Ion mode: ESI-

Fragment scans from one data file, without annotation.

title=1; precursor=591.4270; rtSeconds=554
534.3562  0.75
591.4279  1.00
//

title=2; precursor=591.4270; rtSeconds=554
534.3558  0.92
591.4288  1.00
//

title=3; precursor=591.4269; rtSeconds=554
534.3566  0.33
591.4257  1.00
//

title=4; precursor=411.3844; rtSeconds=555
411.3845  1.00
//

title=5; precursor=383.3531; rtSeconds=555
337.3478  0.26
383.3531  1.00
//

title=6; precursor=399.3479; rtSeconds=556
72.9929  0.12
399.3481  1.00
//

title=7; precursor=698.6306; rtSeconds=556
698.6309  1.00
//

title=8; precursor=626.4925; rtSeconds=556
590.5171  0.14
626.4919  1.00
//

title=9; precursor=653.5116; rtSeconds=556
653.5117  1.00
//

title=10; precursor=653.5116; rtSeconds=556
61.9881  1.00
//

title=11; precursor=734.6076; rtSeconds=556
734.6077  1.00
//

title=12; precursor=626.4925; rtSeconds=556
626.4924  1.00
//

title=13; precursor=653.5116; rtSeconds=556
61.9881  1.00
617.4084  0.04
//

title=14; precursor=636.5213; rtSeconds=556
636.5212  1.00
//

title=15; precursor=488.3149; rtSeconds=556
488.3150  1.00
//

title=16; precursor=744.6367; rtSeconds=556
744.6367  1.00
//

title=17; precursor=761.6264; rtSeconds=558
761.6263  1.00
//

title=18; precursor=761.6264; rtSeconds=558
61.9881  1.00
761.6273  0.17
//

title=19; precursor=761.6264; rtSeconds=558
61.9881  1.00
761.6277  0.14
//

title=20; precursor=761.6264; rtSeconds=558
61.9881  1.00
761.6275  0.15
//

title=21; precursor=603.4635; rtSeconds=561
78.9589  0.81
152.9960  0.29
227.1807  0.37
243.1755  0.26
245.1913  1.00
279.2332  0.15
333.1711  0.19
603.4631  0.86
//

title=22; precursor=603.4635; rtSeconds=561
152.9960  0.88
227.1810  0.40
245.1914  0.98
255.2335  0.45
279.2331  0.46
603.4639  1.00
//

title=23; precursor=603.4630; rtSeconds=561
152.9958  0.41
205.1597  0.09
211.1330  0.09
227.1806  0.44
243.1755  0.30
245.1912  1.00
255.2331  0.29
279.2329  0.20
333.1710  0.11
391.2260  0.11
603.4637  0.86
//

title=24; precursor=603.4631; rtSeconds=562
603.4633  1.00
//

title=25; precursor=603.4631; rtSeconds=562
78.9590  0.17
152.9959  0.12
227.1805  0.16
243.1757  0.08
245.1911  0.53
255.2333  0.08
279.2328  0.10
333.1711  0.12
603.4637  1.00
//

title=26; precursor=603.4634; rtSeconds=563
152.9959  0.17
227.1808  0.09
245.1912  0.30
255.2332  0.06
279.2332  0.20
333.1710  0.07
585.3199  0.06
603.4632  1.00
//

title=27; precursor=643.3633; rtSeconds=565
99.9258  0.21
100.9336  0.09
106.0411  0.04
112.9856  0.12
113.9262  0.05
115.9207  1.00
116.9210  0.11
116.9284  0.52
117.9286  0.06
134.8946  0.22
135.9709  0.07
136.8916  0.07
139.0019  0.06
144.9234  0.20
603.3312  0.05
603.4635  0.08
639.3725  0.06
641.3694  0.05
//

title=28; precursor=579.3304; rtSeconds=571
579.3304  1.00
//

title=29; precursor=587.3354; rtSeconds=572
78.9589  1.00
152.9958  0.65
171.1025  0.70
//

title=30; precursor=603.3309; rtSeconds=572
603.3311  1.00
//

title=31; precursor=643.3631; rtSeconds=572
99.9258  0.20
100.9336  0.10
112.9856  0.13
115.9207  1.00
116.9209  0.11
116.9285  0.54
117.9286  0.05
134.8947  0.24
135.9709  0.09
136.8916  0.08
139.0019  0.06
144.9234  0.20
592.5312  0.15
593.5347  0.07
603.3311  0.09
628.5082  0.13
638.5372  0.55
639.5405  0.23
//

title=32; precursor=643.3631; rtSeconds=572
78.9590  0.54
152.9961  0.44
279.2330  0.53
643.3624  1.00
//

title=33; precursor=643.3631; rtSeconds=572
78.9591  0.55
152.9958  0.47
279.2330  0.53
643.3591  1.00
//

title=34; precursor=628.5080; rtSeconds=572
592.5333  0.12
628.5083  1.00
//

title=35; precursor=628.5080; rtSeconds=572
592.5322  0.13
628.5084  1.00
//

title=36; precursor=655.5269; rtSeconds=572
61.9881  1.00
655.5289  0.03
//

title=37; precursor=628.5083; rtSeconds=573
628.5082  1.00
//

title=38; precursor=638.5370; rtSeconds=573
638.5370  1.00
//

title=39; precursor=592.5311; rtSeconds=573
592.5308  1.00
//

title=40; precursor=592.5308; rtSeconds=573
253.2540  0.09
592.5314  1.00
//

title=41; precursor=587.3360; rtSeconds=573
99.9259  0.22
100.9337  0.11
106.0411  0.04
112.9857  0.13
113.0028  0.04
113.9263  0.05
115.9208  1.00
116.9210  0.11
116.9285  0.55
117.9287  0.06
134.8947  0.26
135.9710  0.09
136.8916  0.08
139.0019  0.06
144.9234  0.19
500.3594  0.04
517.3493  0.05
579.3301  0.05
//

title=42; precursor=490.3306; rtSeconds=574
490.3307  1.00
//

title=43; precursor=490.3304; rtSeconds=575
454.3547  0.34
490.3315  1.00
//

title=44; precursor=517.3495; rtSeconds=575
517.3494  1.00
//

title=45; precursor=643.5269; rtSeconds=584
643.5268  1.00
//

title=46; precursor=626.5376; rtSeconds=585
626.5376  1.00
//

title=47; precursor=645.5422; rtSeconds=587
645.5426  1.00
//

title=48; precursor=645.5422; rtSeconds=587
61.9880  1.00
645.5429  0.03
//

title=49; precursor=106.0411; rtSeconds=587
106.0412  1.00
//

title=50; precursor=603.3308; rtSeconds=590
579.3306  0.73
603.3308  1.00
//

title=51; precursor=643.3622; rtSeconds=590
99.9258  0.22
100.9336  0.10
112.9856  0.16
115.9207  1.00
116.9209  0.12
116.9285  0.54
117.9286  0.06
134.8946  0.31
135.9709  0.10
136.8916  0.10
139.0019  0.06
144.9234  0.19
473.2826  0.19
571.4503  0.42
572.4536  0.15
573.4470  0.13
579.3307  0.07
603.3306  0.09
//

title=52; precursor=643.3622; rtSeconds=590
152.9960  0.23
279.2331  0.28
643.3624  1.00
//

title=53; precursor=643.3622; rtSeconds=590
78.9591  0.45
152.9959  0.35
279.2335  0.45
643.3607  1.00
//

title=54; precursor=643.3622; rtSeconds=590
78.9590  0.49
279.2330  0.49
643.3606  1.00
//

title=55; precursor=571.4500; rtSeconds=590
571.4500  1.00
//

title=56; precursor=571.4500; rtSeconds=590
255.2328  0.15
571.4501  1.00
//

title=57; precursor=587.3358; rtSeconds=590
99.9258  0.20
100.9336  0.10
112.9856  0.16
115.9207  1.00
116.9210  0.12
116.9285  0.51
117.9286  0.06
134.8947  0.29
135.9710  0.09
136.8917  0.10
139.0020  0.07
144.9235  0.20
473.2826  0.22
474.2859  0.07
571.4501  0.45
572.4535  0.17
573.4469  0.14
579.3306  0.06
//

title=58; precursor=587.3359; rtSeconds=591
78.9589  1.00
152.9960  0.62
171.1029  0.73
//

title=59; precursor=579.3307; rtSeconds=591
579.3307  1.00
//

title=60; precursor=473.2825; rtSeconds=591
205.1600  0.35
457.2517  0.19
473.2830  1.00
//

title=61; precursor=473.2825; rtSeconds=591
205.1600  0.37
457.2513  0.20
473.2830  1.00
//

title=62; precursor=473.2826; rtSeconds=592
205.1597  0.36
457.2516  0.21
473.2831  1.00
//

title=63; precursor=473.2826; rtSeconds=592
205.1599  0.39
457.2520  0.23
473.2830  1.00
//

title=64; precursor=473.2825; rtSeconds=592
473.2824  1.00
//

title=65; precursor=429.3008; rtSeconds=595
99.9258  0.15
100.9336  0.07
112.9856  0.16
115.9207  0.50
116.9210  0.06
116.9285  0.37
117.9286  0.05
118.8996  0.08
132.9002  0.05
134.8947  1.00
135.8947  0.12
135.9709  0.04
136.8918  0.36
139.0018  0.04
144.9234  0.10
146.9659  0.10
150.8895  0.12
152.8866  0.04
//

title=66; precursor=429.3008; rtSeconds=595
109.0660  0.29
429.3014  1.00
//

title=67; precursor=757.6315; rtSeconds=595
757.6318  1.00
//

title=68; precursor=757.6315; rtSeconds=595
61.9881  1.00
757.6318  0.11
//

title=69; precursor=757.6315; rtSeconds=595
61.9881  1.00
757.6356  0.09
//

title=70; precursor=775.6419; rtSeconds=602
775.6420  1.00
//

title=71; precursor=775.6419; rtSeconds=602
61.9881  1.00
775.6426  0.15
//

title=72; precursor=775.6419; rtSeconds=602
61.9880  1.00
775.6456  0.13
//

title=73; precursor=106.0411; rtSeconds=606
106.0411  1.00
//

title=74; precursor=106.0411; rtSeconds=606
65.0143  0.16
106.0412  1.00
//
